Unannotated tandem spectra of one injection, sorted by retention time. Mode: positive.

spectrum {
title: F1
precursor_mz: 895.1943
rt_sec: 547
      m/z       int
===================
 146.9813         9
 689.6414        25
 690.6503         4
 711.6266        79
 712.6326        16
 835.6179       100
 836.6193        32
 895.1921        47
}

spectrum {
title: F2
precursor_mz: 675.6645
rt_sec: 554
      m/z       int
===================
 360.3522        24
 640.6279       100
 658.6390         4
 675.6654        10
}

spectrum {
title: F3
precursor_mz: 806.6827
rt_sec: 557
      m/z       int
===================
 533.4212         3
 547.4707        13
 549.4863        64
 575.5040        41
 603.5372        10
 702.6094         2
 789.6633         4
 806.6852       100
}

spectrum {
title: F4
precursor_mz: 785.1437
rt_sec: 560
      m/z       int
===================
 184.0704        32
 321.2102        13
 337.2425        27
 504.3351        32
 590.4226         9
 590.4448        22
 590.4601         9
 590.4864        30
 591.4666        30
 604.5800         9
 622.6111        12
 696.5687        13
 766.6511        26
 785.1531       100
}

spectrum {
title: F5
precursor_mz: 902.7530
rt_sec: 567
      m/z       int
===================
 184.0733         5
 601.5010         2
 601.5330         2
 602.5208         6
 603.4993         4
 603.5291         9
 717.6766        19
 844.6763        65
 885.7685         3
 894.6926         4
 895.6887         6
 896.6844         3
 902.7448       100
}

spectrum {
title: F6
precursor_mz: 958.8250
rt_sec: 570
      m/z       int
===================
  59.0618         1
 184.0682         1
 661.5369         1
 663.4614         2
 680.6212         1
 858.6940         1
 871.6539         1
 871.6948         4
 872.7256         1
 873.6962         2
 873.7447         2
 894.6988         1
 900.7317        13
 958.8216       100
}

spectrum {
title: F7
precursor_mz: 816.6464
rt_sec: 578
      m/z       int
===================
 184.0729        16
 263.2356         3
 517.4276         8
 519.4404        84
 521.4540         8
 545.4560       100
 547.4706         8
 571.4696         7
 573.4874        93
 575.5026        18
 599.5001         7
 601.5158         4
 781.6710         4
 799.6795        29
}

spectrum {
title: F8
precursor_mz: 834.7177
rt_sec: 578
      m/z       int
===================
  88.1128         2
 561.4535         2
 575.5025        24
 577.5186        53
 603.5335         4
 817.6906         3
 834.7054       100
}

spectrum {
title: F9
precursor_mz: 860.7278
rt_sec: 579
      m/z       int
===================
  88.1131         3
 184.0730         5
 549.4869         2
 561.4484         2
 575.5031         3
 601.5186        26
 603.5337        20
 675.6276         6
 843.7128         2
 857.9691         1
 860.7236       100
}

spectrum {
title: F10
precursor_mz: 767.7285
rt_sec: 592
      m/z       int
===================
 467.4102        20
 468.4125        33
 493.4256        57
 494.4285       100
 495.4398        24
 496.4438        40
 521.4543        32
 522.4597        71
 524.4764        28
 549.4846        17
 550.4905        42
 552.5063        16
 577.5180        18
 578.5228        53
}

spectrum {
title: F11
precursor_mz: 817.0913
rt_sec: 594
      m/z       int
===================
 184.0728       100
 185.0765        11
 517.4124         3
 519.4419         6
 521.4667         3
 543.4404        11
 545.4522         9
 547.4719        10
 549.4765         5
 549.4928        11
 551.4998        10
 575.4995         6
 577.5146        11
 799.6570         4
}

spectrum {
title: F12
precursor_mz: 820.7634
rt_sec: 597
      m/z       int
===================
 520.4439        19
 521.4515        34
 522.4588        45
 523.4625        46
 524.4719        10
 546.4595        31
 547.4667        63
 548.4744        79
 549.4788       100
 574.4907        42
 575.4958        62
 576.5045        29
 577.5087        37
 803.7024        29
}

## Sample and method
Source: Mus musculus
Material: sciatic nerve
Strain: C57BL/6
Treatment: high-fat diet plus streptozotocin, diet reversed to control
Time: 24 weeks of age
Project: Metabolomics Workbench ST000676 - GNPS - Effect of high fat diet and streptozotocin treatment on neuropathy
